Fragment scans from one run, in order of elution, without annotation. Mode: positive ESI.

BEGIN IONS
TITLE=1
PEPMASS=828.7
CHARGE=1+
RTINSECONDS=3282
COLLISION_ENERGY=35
534.4 33
535.4 179
536.5 446
537.5 706
538.5 936
539.5 999
540.5 713
541.4 389
542.5 188
543.5 53
544.5 28
551.5 33
755.1 27
769.7 48
770.7 21
771.6 27
783.5 30
785.2 26
793.1 22
811.7 67
812.8 22
END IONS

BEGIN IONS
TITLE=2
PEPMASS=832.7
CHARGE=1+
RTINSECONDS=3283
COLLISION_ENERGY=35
536.6 44
537.6 174
538.5 495
539.5 905
540.5 999
541.5 807
542.5 404
543.5 160
544.5 46
647.7 35
END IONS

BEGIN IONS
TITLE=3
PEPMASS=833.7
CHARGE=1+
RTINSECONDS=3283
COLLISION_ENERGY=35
539.5 173
540.4 557
541.5 965
542.5 999
543.5 598
544.5 190
545.5 42
671.7 24
817.7 22
END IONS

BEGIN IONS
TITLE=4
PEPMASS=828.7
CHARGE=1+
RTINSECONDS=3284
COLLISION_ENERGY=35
351.5 43
352.4 64
353.5 75
354.5 35
536.5 53
537.5 131
538.5 203
539.5 242
540.5 222
541.6 142
542.6 77
543.5 32
625.9 29
626.7 69
627.6 116
628.8 101
629.7 26
643.6 82
644.7 551
645.7 999
646.7 644
647.7 198
648.6 42
793.3 23
794.5 75
795.5 54
811.3 35
812.3 39
END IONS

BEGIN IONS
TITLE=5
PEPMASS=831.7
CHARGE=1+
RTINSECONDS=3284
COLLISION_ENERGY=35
535.6 34
536.5 124
537.5 345
538.5 631
539.4 999
540.5 971
541.5 639
542.5 256
543.5 84
544.5 26
646.7 22
663.6 29
813.7 21
END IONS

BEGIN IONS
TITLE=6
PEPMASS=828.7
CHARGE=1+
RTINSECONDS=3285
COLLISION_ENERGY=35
350.5 22
533.3 21
534.5 48
535.5 205
536.5 444
537.5 632
538.5 999
539.5 835
540.5 598
541.5 364
542.5 185
543.7 111
545.3 37
550.4 25
551.4 35
645.4 35
646.6 34
697.6 28
769.9 29
811.6 106
812.5 54
END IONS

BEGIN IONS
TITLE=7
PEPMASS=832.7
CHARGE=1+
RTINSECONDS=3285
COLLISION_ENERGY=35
536.4 35
537.5 225
538.5 471
539.5 861
540.5 999
541.5 824
542.5 491
543.5 141
544.5 34
END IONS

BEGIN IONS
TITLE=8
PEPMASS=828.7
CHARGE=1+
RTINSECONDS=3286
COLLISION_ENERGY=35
383.5 29
501.6 26
503.7 44
526.5 36
533.6 45
534.6 127
535.5 387
536.5 773
537.5 999
538.5 922
539.5 788
540.5 509
541.5 199
542.5 80
543.4 69
544.6 39
598.6 26
642.7 28
644.3 63
649.5 28
670.9 41
712.3 25
738.7 29
765.4 25
793.9 29
797.3 36
810.0 29
810.8 39
END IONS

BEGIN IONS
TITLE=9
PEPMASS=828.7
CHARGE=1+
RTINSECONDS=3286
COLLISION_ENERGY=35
351.4 45
352.4 59
353.4 44
354.4 34
355.4 26
535.6 33
536.6 82
537.5 161
538.6 273
539.5 237
540.5 245
541.5 147
542.5 83
543.6 40
626.7 85
627.6 144
628.6 88
629.7 34
643.6 134
644.7 594
645.7 999
646.6 720
647.6 225
648.6 32
793.4 26
794.5 97
795.7 34
811.8 30
END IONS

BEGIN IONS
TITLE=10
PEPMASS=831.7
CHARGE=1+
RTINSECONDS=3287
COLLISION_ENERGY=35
535.8 46
536.7 135
537.6 344
538.5 588
539.5 999
540.5 934
541.5 627
542.4 270
543.4 108
663.5 24
END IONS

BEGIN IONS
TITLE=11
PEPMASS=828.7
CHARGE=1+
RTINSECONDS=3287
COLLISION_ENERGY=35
473.4 22
509.6 23
534.5 80
535.4 213
536.6 563
537.5 782
538.5 899
539.5 999
540.4 746
541.5 512
542.6 222
543.5 100
551.6 51
558.0 30
575.3 31
661.6 21
682.6 22
743.5 20
769.8 96
771.1 34
771.9 49
810.7 22
811.6 104
812.7 28
END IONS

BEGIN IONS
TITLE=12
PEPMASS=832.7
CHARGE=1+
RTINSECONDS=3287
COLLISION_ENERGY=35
536.5 34
537.6 169
538.5 482
539.5 909
540.5 999
541.5 815
542.5 436
543.5 193
544.5 33
END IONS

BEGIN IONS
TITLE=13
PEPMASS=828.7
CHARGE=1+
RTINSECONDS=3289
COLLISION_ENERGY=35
535.5 73
536.4 258
537.4 617
538.5 998
539.5 999
540.5 999
541.5 550
542.4 288
543.5 110
544.5 34
645.4 29
673.8 20
770.0 51
771.7 24
811.6 34
812.7 25
END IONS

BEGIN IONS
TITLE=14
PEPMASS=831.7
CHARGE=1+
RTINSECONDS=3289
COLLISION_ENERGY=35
536.6 121
537.4 230
538.5 586
539.5 999
540.5 951
541.5 647
542.5 307
543.5 139
544.5 31
553.6 26
771.8 23
813.8 33
END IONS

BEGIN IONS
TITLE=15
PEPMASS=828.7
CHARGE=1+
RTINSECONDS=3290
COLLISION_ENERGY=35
483.3 21
496.5 33
526.6 21
533.8 37
534.5 54
535.3 162
536.5 494
537.6 836
538.5 999
539.5 877
540.5 645
541.4 439
542.4 272
543.5 93
544.5 63
551.5 69
571.4 35
645.8 51
661.6 21
683.8 23
699.4 29
742.0 43
769.8 36
771.2 82
771.9 31
797.0 25
807.9 25
811.7 83
END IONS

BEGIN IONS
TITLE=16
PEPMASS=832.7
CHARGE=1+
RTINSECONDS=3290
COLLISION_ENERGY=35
536.5 61
537.5 203
538.5 411
539.4 890
540.5 999
541.5 831
542.5 448
543.5 171
544.5 71
664.6 27
814.7 23
END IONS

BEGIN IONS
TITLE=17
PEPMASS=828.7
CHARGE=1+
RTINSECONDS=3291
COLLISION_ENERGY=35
351.5 37
352.4 69
353.4 42
354.5 36
355.5 29
535.5 34
536.5 86
537.5 138
538.5 190
539.5 231
540.5 224
541.5 170
542.6 69
543.6 39
626.7 80
627.7 135
628.7 91
643.7 167
644.7 576
645.7 999
646.6 681
647.7 242
648.7 40
793.6 30
794.6 73
795.7 44
811.5 30
812.6 38
END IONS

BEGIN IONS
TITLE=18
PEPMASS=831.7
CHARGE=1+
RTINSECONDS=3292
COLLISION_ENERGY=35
536.4 149
537.5 319
538.6 791
539.5 880
540.5 999
541.4 671
542.4 339
543.5 169
544.6 46
617.4 29
663.5 41
771.3 28
772.0 23
813.0 27
813.9 38
END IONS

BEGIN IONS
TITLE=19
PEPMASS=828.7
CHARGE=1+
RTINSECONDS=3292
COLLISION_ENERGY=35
251.5 29
252.7 25
530.6 24
534.7 39
535.4 176
536.4 510
537.6 818
538.5 956
539.5 999
540.5 751
541.5 444
542.4 267
543.4 50
551.5 54
643.8 29
644.8 73
645.8 31
681.3 37
711.6 36
729.9 31
741.3 75
755.4 31
768.7 24
769.7 108
771.3 28
771.9 41
783.8 35
811.7 109
END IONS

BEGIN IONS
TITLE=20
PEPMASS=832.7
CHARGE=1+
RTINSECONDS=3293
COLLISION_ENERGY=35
536.4 36
537.7 194
538.5 434
539.5 907
540.5 999
541.5 775
542.5 447
543.5 202
544.5 42
END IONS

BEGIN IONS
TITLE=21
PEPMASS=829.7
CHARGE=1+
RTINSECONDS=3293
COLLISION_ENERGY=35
351.5 39
352.5 52
353.4 38
354.4 43
355.3 31
528.5 32
536.5 50
537.5 113
538.6 265
539.5 308
540.5 375
541.4 256
542.4 160
543.6 54
551.3 29
627.6 82
628.7 108
629.7 96
644.6 128
645.7 627
646.7 999
647.6 742
648.7 162
794.7 62
795.6 78
796.6 48
812.9 33
813.9 32
END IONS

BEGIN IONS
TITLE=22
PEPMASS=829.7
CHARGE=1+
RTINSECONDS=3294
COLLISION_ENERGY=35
526.3 27
528.4 24
535.5 45
536.5 194
537.4 374
538.5 773
539.4 999
540.5 802
541.5 503
542.5 235
543.6 58
551.5 20
552.4 24
617.5 32
645.8 22
700.5 28
769.7 32
770.8 20
812.7 62
END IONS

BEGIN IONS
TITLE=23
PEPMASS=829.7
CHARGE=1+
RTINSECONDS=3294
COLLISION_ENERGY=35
428.5 29
501.3 43
505.6 35
526.6 34
527.5 83
532.4 33
534.6 51
535.5 164
536.5 339
537.5 628
538.5 999
539.4 698
540.5 574
541.5 324
542.5 123
543.5 70
551.3 142
552.3 47
601.6 32
645.6 56
727.4 31
755.4 41
766.6 35
769.7 77
770.8 28
771.6 84
807.7 33
811.7 157
END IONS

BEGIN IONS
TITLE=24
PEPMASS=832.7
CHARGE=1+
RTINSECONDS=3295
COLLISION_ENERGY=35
355.2 21
528.2 27
536.9 40
537.7 202
538.5 369
539.5 748
540.4 999
541.5 965
542.5 433
543.5 197
544.5 40
554.5 37
648.6 24
664.6 26
END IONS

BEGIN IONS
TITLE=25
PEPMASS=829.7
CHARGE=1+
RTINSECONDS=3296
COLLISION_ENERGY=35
352.5 69
353.4 40
354.4 97
355.6 36
527.1 43
528.3 32
536.6 62
537.5 138
538.4 328
539.5 492
540.5 548
541.5 391
542.6 253
543.5 97
552.6 38
627.8 102
628.7 122
629.6 133
644.9 193
645.9 867
646.7 999
647.6 763
648.7 188
649.8 34
794.8 36
795.6 116
796.7 44
812.9 43
END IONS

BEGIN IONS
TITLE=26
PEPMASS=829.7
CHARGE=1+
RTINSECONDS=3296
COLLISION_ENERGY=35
525.5 25
526.4 76
527.3 76
528.8 40
535.4 48
536.5 220
537.7 599
538.5 794
539.5 999
540.5 993
541.5 543
542.5 265
543.6 75
545.4 52
551.6 41
552.7 94
553.5 43
593.6 27
645.9 35
646.7 26
647.7 29
749.5 29
767.5 28
770.4 56
771.4 30
772.8 25
783.8 26
811.9 30
END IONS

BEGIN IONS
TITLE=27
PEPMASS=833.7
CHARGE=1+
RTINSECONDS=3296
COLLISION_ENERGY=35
527.7 31
539.4 180
540.5 653
541.5 924
542.5 999
543.5 626
544.5 242
545.5 60
671.6 88
817.7 53
END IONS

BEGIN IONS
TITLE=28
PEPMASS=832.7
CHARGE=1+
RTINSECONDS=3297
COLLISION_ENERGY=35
355.2 24
526.4 36
527.7 48
528.8 31
529.5 23
536.5 59
537.6 122
538.6 410
539.5 701
540.5 999
541.4 746
542.5 442
543.5 147
544.5 35
545.5 23
554.5 36
555.6 20
647.4 23
664.5 45
772.8 26
814.8 24
END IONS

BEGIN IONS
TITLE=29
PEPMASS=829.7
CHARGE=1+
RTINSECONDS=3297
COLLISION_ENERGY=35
385.5 46
503.4 41
526.5 96
527.4 218
528.4 81
534.6 87
535.6 336
536.4 382
537.5 924
538.4 825
539.5 999
540.5 800
541.5 352
542.5 247
543.5 113
551.4 147
552.5 116
573.4 55
601.8 40
644.7 42
671.6 47
673.7 71
699.6 53
755.7 78
766.6 83
769.6 167
785.0 43
811.7 252
END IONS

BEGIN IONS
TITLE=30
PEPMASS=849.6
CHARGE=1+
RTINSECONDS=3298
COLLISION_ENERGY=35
329.3 27
330.3 33
331.4 73
332.5 22
539.6 34
540.4 169
541.5 516
542.5 819
543.5 999
544.5 623
545.5 297
546.6 29
554.5 141
555.6 310
556.5 517
557.5 786
558.5 502
559.5 215
665.4 28
681.5 42
684.7 25
685.5 27
767.5 37
814.5 54
815.5 38
816.9 25
831.7 24
832.9 46
END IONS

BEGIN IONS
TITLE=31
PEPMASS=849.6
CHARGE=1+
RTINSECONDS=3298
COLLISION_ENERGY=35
329.3 33
330.5 45
331.3 36
332.3 21
539.5 41
540.6 282
541.5 699
542.5 999
543.5 905
544.5 430
545.5 125
554.5 149
555.5 364
556.5 637
557.4 552
558.5 243
559.6 53
682.7 27
683.7 20
832.6 20
END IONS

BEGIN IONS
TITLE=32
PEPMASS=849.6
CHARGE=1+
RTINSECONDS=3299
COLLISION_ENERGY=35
329.4 37
330.3 41
331.4 30
538.6 49
539.6 198
540.5 501
541.5 867
542.5 999
543.5 559
544.4 260
545.5 57
553.7 126
554.6 346
555.4 484
556.4 575
557.4 371
558.5 176
559.6 43
680.8 23
681.6 24
682.8 25
END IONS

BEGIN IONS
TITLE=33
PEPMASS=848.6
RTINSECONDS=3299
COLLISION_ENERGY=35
327.6 21
328.4 22
329.3 37
330.5 22
331.5 43
537.7 23
538.6 127
539.6 450
540.5 710
541.4 999
542.5 879
543.5 419
544.5 155
545.5 48
552.4 52
553.4 215
554.5 430
555.5 616
556.5 544
557.5 301
558.5 65
559.5 22
681.7 29
829.6 24
830.8 23
END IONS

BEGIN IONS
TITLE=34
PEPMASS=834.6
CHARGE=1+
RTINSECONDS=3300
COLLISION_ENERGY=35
526.5 26
527.5 57
528.5 80
535.5 21
537.5 34
538.5 89
539.5 343
540.5 631
541.5 999
542.5 756
543.5 297
544.5 145
545.5 30
555.5 29
556.6 87
816.6 22
END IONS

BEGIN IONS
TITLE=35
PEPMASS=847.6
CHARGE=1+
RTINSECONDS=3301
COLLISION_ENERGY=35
329.4 42
330.3 45
331.4 32
538.7 44
539.7 218
540.5 464
541.5 932
542.5 999
543.5 690
544.5 263
545.6 51
552.5 20
553.5 123
554.5 339
555.4 582
556.4 589
557.5 408
558.5 168
559.5 46
663.5 22
681.9 27
END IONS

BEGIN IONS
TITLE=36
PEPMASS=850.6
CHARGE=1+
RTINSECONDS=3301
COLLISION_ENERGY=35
330.3 32
331.4 35
332.5 29
540.3 239
541.4 644
542.5 999
543.5 711
544.5 405
545.5 94
553.4 30
554.5 141
555.5 325
556.4 560
557.4 439
558.4 241
559.5 66
682.7 26
683.6 24
END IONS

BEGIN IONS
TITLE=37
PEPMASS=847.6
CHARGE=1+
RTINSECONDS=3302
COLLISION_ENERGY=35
328.5 24
329.4 39
330.3 21
331.4 25
538.5 87
539.5 358
540.5 677
541.6 999
542.5 650
543.5 390
544.5 123
545.5 21
552.4 47
553.5 220
554.4 386
555.5 548
556.5 407
557.5 240
558.5 70
680.6 23
681.6 33
829.7 21
END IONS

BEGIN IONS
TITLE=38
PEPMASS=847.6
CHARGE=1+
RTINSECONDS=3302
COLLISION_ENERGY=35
328.4 35
329.3 43
330.3 24
331.3 33
537.4 73
538.4 225
539.5 607
540.6 999
541.5 849
542.5 517
543.5 247
544.4 99
551.4 30
552.6 204
553.4 267
554.4 590
555.5 548
556.5 438
557.5 166
558.4 71
680.0 30
801.4 24
END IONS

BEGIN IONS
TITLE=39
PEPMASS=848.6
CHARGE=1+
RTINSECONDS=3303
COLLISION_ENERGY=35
329.5 27
330.3 26
331.4 42
332.4 21
539.5 50
540.5 269
541.5 628
542.5 999
543.5 760
544.5 428
545.5 108
553.4 30
554.6 174
555.4 442
556.5 632
557.5 501
558.5 313
559.5 68
682.7 38
683.7 22
END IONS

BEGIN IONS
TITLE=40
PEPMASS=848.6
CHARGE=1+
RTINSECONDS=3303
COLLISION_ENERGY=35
329.4 33
330.4 40
331.4 30
538.5 23
539.6 195
540.5 564
541.5 999
542.5 975
543.5 613
544.5 235
545.6 76
552.5 25
553.5 138
554.6 419
555.5 529
556.5 672
557.5 421
558.5 208
559.6 42
681.6 34
END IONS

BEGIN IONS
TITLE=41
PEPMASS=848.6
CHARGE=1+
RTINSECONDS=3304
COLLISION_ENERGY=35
328.4 32
329.4 31
330.3 45
331.3 33
538.5 113
539.5 406
540.5 851
541.5 999
542.5 741
543.5 447
544.5 142
545.6 22
552.5 71
553.5 220
554.5 549
555.5 709
556.5 631
557.5 294
558.4 139
559.5 26
680.7 35
780.6 25
END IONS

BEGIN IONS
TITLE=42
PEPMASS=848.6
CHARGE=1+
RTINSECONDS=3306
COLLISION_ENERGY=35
329.3 36
330.3 50
331.5 40
332.5 26
539.4 38
540.5 301
541.5 666
542.5 999
543.5 873
544.5 425
545.6 106
553.5 33
554.4 228
555.5 583
556.5 811
557.5 655
558.4 308
559.5 71
682.6 28
END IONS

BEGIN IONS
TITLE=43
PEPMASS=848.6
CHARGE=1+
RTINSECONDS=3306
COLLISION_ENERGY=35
329.2 25
330.4 47
331.4 47
332.4 28
538.4 23
539.4 205
540.5 629
541.5 999
542.5 900
543.5 587
544.4 227
545.5 54
552.4 30
553.4 159
554.4 500
555.5 869
556.5 818
557.5 549
558.5 201
559.5 48
680.6 20
681.6 45
682.7 23
END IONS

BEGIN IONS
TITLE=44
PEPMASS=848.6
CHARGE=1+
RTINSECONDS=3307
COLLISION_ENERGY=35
328.4 24
329.4 35
330.3 31
331.5 31
538.5 86
539.5 402
540.6 893
541.5 886
542.5 828
543.5 406
544.5 133
545.6 35
552.3 81
553.5 357
554.4 640
555.5 999
556.5 750
557.5 413
558.5 138
559.6 27
680.4 39
681.7 31
830.9 22
END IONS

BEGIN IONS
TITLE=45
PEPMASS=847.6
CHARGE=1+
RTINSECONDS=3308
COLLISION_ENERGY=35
329.3 57
330.4 40
331.4 23
538.5 29
539.7 216
540.6 549
541.5 963
542.5 954
543.5 545
544.5 256
545.5 46
552.4 26
553.5 157
554.5 580
555.5 983
556.4 999
557.4 683
558.4 228
559.5 64
663.4 24
681.0 24
681.9 50
END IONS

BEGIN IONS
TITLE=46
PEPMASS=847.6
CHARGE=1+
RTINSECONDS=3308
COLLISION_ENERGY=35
328.5 36
329.5 33
538.5 80
539.5 334
540.5 701
541.5 774
542.5 763
543.5 352
544.5 143
545.6 23
551.8 24
552.6 104
553.5 381
554.4 778
555.5 999
556.5 708
557.5 432
558.5 151
559.6 29
680.7 38
681.7 30
830.8 20
END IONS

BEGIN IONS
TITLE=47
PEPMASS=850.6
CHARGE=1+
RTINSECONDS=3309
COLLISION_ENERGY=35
329.4 21
330.3 47
331.4 41
332.5 25
539.5 46
540.5 224
541.5 661
542.5 949
543.5 741
544.5 328
545.4 108
546.4 29
553.5 27
554.4 276
555.4 708
556.4 999
557.5 911
558.5 435
559.5 118
637.3 21
681.6 22
682.7 26
683.6 43
END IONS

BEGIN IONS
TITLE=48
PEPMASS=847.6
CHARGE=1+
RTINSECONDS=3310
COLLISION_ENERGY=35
329.4 27
330.4 56
331.4 39
539.5 141
540.5 394
541.5 736
542.5 685
543.5 461
544.5 185
545.5 44
552.4 23
553.6 236
554.4 471
555.5 953
556.5 999
557.5 639
558.5 236
559.6 70
681.7 43
831.0 21
END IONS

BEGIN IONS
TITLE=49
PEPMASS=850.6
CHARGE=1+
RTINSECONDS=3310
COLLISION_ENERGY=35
330.4 34
331.4 37
539.5 21
540.5 187
541.6 470
542.5 657
543.5 615
544.5 266
545.6 106
553.7 54
554.5 217
555.4 645
556.5 999
557.5 903
558.5 398
559.5 78
682.6 21
683.7 20
END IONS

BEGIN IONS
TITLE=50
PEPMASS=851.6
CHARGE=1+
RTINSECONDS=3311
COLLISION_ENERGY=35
330.3 29
331.4 27
540.4 45
541.4 276
542.5 579
543.5 635
544.5 417
545.6 154
554.4 80
555.5 434
556.5 775
557.4 999
558.4 652
559.5 211
560.5 36
637.4 27
682.6 30
683.7 38
851.7 38
END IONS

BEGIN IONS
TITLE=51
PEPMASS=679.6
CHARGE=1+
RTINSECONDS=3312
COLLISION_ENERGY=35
239.4 98
255.3 97
349.4 308
350.3 172
351.5 95
389.4 110
391.4 141
407.4 383
408.5 337
409.5 386
447.2 94
461.6 90
507.4 110
551.4 129
559.6 115
561.2 170
567.4 126
575.5 116
591.4 144
605.4 224
619.5 98
623.2 329
633.0 210
633.7 392
634.6 101
644.3 91
661.5 999
662.6 115
END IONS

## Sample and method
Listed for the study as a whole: Medicago truncatula, blank sample
Acquired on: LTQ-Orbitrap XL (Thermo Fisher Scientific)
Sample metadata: tissue: shoot; cultivar: Jemalong A17; treatment: 13C-labeled; organism: Medicago truncatula
Data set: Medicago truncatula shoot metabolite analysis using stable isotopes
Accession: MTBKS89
